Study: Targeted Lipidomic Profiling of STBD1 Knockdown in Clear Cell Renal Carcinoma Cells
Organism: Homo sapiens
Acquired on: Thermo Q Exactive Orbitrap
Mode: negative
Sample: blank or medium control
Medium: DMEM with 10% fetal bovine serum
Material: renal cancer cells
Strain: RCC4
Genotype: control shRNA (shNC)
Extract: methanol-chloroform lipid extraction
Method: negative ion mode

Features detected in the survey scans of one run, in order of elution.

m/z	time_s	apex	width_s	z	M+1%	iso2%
519.1459	1211	2.7e4	17	-	-	-
251.7868	1211	2.4e4	38	-	-	-
830.7606	1211	1.9e4	19	-	-	-
587.8275	1211	1.9e4	48	-	-	-
488.8843	1211	1.8e4	64	-	-	-
736.6812	1211	1.4e4	30	-	-	-
625.7285	1211	1.2e4	11	-	-	-
820.7318	1211	9.6e3	24	-	-	-
520.1399	1213	8.0e4	100	1	29	-
346.8175	1213	2.8e4	154	-	-	-
575.8018	1213	2.2e4	50	-	-	-
219.0872	1213	1.7e4	42	-	-	-
497.7853	1213	1.5e4	17	-	-	-
436.8593	1213	1.3e4	38	-	-	-
231.9174	1214	1.1e5	92	-	-	-
288.8588	1214	7.4e4	211	-	-	-
490.1120	1214	5.8e4	133	-	-	-
628.7965	1214	5.3e4	94	-	-	-
480.7954	1214	4.2e4	179	-	-	-
391.8971	1214	3.9e4	197	-	-	-
517.8427	1214	3.1e4	40	-	-	-
484.7894	1214	2.8e4	64	-	-	-
381.8682	1214	2.7e4	53	-	-	-
538.1503	1214	2.7e4	35	-	-	-
507.8135	1214	2.4e4	19	-	-	-
300.8847	1214	2.3e4	17	-	-	-
255.1239	1214	1.9e4	54	-	-	-
518.1861	1214	1.6e4	32	-	-	-
461.8813	1214	1.5e4	16	-	-	-
394.0198	1214	1.5e4	11	-	-	-
299.1867	1214	1.5e4	13	-	-	-
746.7105	1214	1.4e4	30	-	-	-
309.1712	1214	1.2e4	9	-	-	-
450.8365	1214	1.0e4	19	-	-	-
366.8748	1216	5.8e4	219	-	-	-
534.1564	1216	5.7e4	71	1	32	109
424.8338	1216	5.4e4	218	-	-	-
550.7800	1216	5.1e4	192	-	-	-
418.0411	1216	4.6e4	69	-	-	-
230.8997	1216	3.6e4	189	-	-	-
449.8557	1216	3.5e4	102	-	-	-
256.7769	1216	3.3e4	121	-	-	-
254.7799	1216	2.6e4	116	-	-	-
220.8772	1216	2.4e4	48	-	-	-
721.8048	1216	2.3e4	24	-	-	-
388.9294	1216	2.2e4	42	-	-	-
209.0818	1216	2.1e4	11	-	-	-
744.7131	1216	2.1e4	48	-	-	-
233.9145	1216	2.1e4	37	-	-	-
243.1237	1216	2.0e4	89	-	-	-
495.8496	1216	1.9e4	21	-	-	-
574.7852	1216	1.9e4	19	-	-	-
511.8838	1216	1.6e4	50	-	-	-
734.6843	1216	1.6e4	30	-	-	-
317.9516	1216	1.5e4	50	-	-	-
239.7607	1216	1.2e4	11	-	-	-
502.1383	1217	9.3e4	126	-	-	-
518.1429	1217	7.7e4	118	-	-	-
341.2335	1217	5.0e4	294	-	-	-
540.7510	1217	3.6e4	40	-	-	-
207.1388	1217	3.5e4	40	-	-	-
396.9610	1217	2.9e4	53	-	-	-
542.7478	1217	2.9e4	25	-	-	-
538.7534	1217	2.7e4	21	-	-	-
562.8053	1217	2.3e4	30	-	-	-
678.7224	1217	2.2e4	40	-	-	-
352.9094	1217	2.1e4	19	-	-	-
529.8688	1217	1.9e4	16	-	-	-
297.2074	1217	1.9e4	14	-	-	-
200.8585	1217	1.9e4	40	-	-	-
812.7008	1217	1.6e4	38	-	-	-
254.0013	1217	1.6e4	51	-	-	-
390.8812	1217	1.5e4	16	-	-	-
310.9059	1217	1.5e4	19	-	-	-
242.9436	1217	1.4e4	9	-	-	-
213.8892	1217	1.1e4	9	-	-	-
209.8335	1219	9.3e4	95	-	-	-
422.8368	1219	6.2e4	208	-	-	-
436.0666	1219	4.1e4	19	-	-	-
608.7388	1219	3.6e4	144	-	-	-
686.7546	1219	3.2e4	108	-	-	-
456.1322	1219	3.0e4	63	-	-	-
241.1808	1219	2.8e4	72	-	-	-
216.9338	1219	2.8e4	63	-	-	-
754.7414	1219	2.6e4	38	-	-	-
485.3484	1219	2.4e4	35	-	-	-
643.7881	1219	2.2e4	17	-	-	-
606.7415	1219	2.2e4	94	-	-	-
325.9065	1219	2.0e4	24	-	-	-
439.8266	1219	1.9e4	30	-	-	-
516.1895	1219	1.8e4	43	-	-	-
313.2022	1219	1.7e4	79	-	-	-
251.0923	1219	1.7e4	34	-	-	-
608.1931	1219	1.3e4	46	-	-	-
442.8797	1219	1.3e4	16	-	-	-
249.9703	1220	9.4e4	22	-	-	-
364.8779	1220	9.1e4	221	-	-	-
560.8087	1220	6.9e4	218	-	-	-
504.1349	1220	6.9e4	115	-	-	-
434.8625	1220	6.8e4	219	-	-	-
243.9530	1220	5.0e4	216	-	-	-
313.8808	1220	4.3e4	66	-	-	-
676.7258	1220	3.5e4	61	-	-	-
762.7729	1220	3.5e4	35	-	-	-
429.8597	1220	3.2e4	61	-	-	-
387.2390	1220	2.7e4	34	-	-	-
655.8147	1220	2.6e4	30	-	-	-
494.8183	1220	2.6e4	50	-	-	-
248.9557	1220	2.4e4	27	-	-	-
232.9315	1220	2.4e4	38	-	-	-
506.1310	1220	2.3e4	21	-	-	-
341.2699	1220	2.2e4	47	-	-	-
630.7924	1220	2.2e4	19	-	-	-
299.2230	1220	2.0e4	24	-	-	-
272.0961	1220	1.9e4	78	-	-	-
258.7740	1220	1.8e4	43	-	-	-
257.1395	1220	1.8e4	29	-	-	-
317.9658	1220	1.7e4	19	-	-	-
248.9486	1220	1.7e4	10	-	-	-
229.9369	1220	1.6e4	15	-	-	-
339.2002	1220	1.6e4	25	-	-	-
457.3172	1220	1.6e4	16	-	-	-
898.7476	1220	1.5e4	14	-	-	-
393.8939	1220	1.4e4	61	-	-	-
297.1710	1220	1.1e4	25	-	-	-
215.8682	1222	8.9e4	98	-	-	-
217.8653	1222	7.0e4	86	-	-	-
299.9192	1222	6.3e4	24	-	-	-
626.7992	1222	6.2e4	63	-	-	-
527.8719	1222	4.8e4	35	-	-	-
357.8782	1222	4.5e4	27	-	-	-
222.8779	1222	3.9e4	40	-	-	-
522.1370	1222	2.8e4	84	-	-	-
438.0636	1222	2.7e4	35	-	-	-
503.1408	1222	2.4e4	94	-	-	-
420.8969	1222	2.4e4	50	-	-	-
653.8178	1222	2.4e4	43	-	-	-
620.7641	1222	2.3e4	51	-	-	-
426.8306	1222	2.2e4	55	-	-	-
207.0660	1222	1.5e4	182	-	-	-
210.0770	1222	1.5e4	13	-	-	-
487.8183	1222	1.2e4	11	-	-	-
432.8655	1224	1.1e5	222	-	-	-
297.8694	1224	1.0e5	11	-	-	-
544.1853	1224	8.5e4	43	1	36	68
202.9393	1224	3.4e4	47	-	-	-
208.0647	1224	3.4e4	16	-	-	-
301.8635	1224	3.1e4	10	-	-	-
497.8471	1224	2.8e4	50	-	-	-
585.8307	1224	2.8e4	87	-	-	-
554.2133	1224	2.6e4	29	-	-	-
483.8236	1224	2.6e4	11	-	-	-
565.8339	1224	2.5e4	30	-	-	-
340.9403	1224	2.1e4	21	-	-	-
619.7988	1224	2.1e4	8	-	-	-
248.8461	1224	2.0e4	19	-	-	-
551.8110	1224	2.0e4	13	-	-	-
584.8145	1224	1.9e4	25	-	-	-
203.9407	1224	1.9e4	66	-	-	-
213.0149	1224	1.8e4	29	-	-	-
431.2592	1224	1.6e4	24	-	-	-
448.8391	1224	1.4e4	30	-	-	-
299.8664	1225	9.3e4	13	-	-	-
261.8926	1225	8.2e4	10	-	-	-
307.8982	1225	6.0e4	10	-	-	-
263.8897	1225	5.0e4	10	-	-	-
309.8952	1225	4.9e4	10	-	-	-
425.8654	1225	4.8e4	18	-	-	-
255.8222	1225	4.5e4	13	-	-	-
257.8194	1225	3.6e4	10	-	-	-
633.8210	1225	2.7e4	19	-	-	-
561.8401	1225	2.5e4	15	-	-	-
384.8969	1225	1.5e4	6	-	-	-
275.1140	1225	1.2e4	6	-	-	-
502.8501	1227	8.4e4	76	-	-	-
570.8376	1227	8.1e4	59	-	-	-
219.8451	1227	5.8e4	10	-	-	-
469.9134	1227	5.1e4	30	-	-	-
221.8423	1227	4.9e4	8	-	-	-
696.7836	1227	4.7e4	64	-	-	-
595.8591	1227	4.7e4	21	-	-	-
493.8527	1227	4.5e4	16	-	-	-
271.9213	1227	3.7e4	6	-	-	-
390.8702	1227	3.4e4	16	-	-	-
629.8272	1227	3.2e4	8	-	-	-
752.7444	1227	2.5e4	24	-	-	-
216.8793	1227	2.4e4	35	-	-	-
200.9397	1227	2.0e4	30	-	-	-
308.9087	1227	1.8e4	43	-	-	-
317.9271	1227	1.6e4	13	-	-	-
474.3098	1227	1.5e4	38	-	-	-
704.8152	1229	1.1e5	11	-	-	-
512.8784	1229	1.1e5	11	-	-	-
638.8247	1229	1.0e5	13	-	-	-
248.9836	1229	9.5e4	19	-	-	-
503.8821	1229	8.5e4	11	-	-	-
772.8023	1229	8.3e4	8	-	-	-
706.8124	1229	7.1e4	10	-	-	-
435.8942	1229	6.9e4	21	-	-	-
537.9011	1229	6.4e4	13	-	-	-
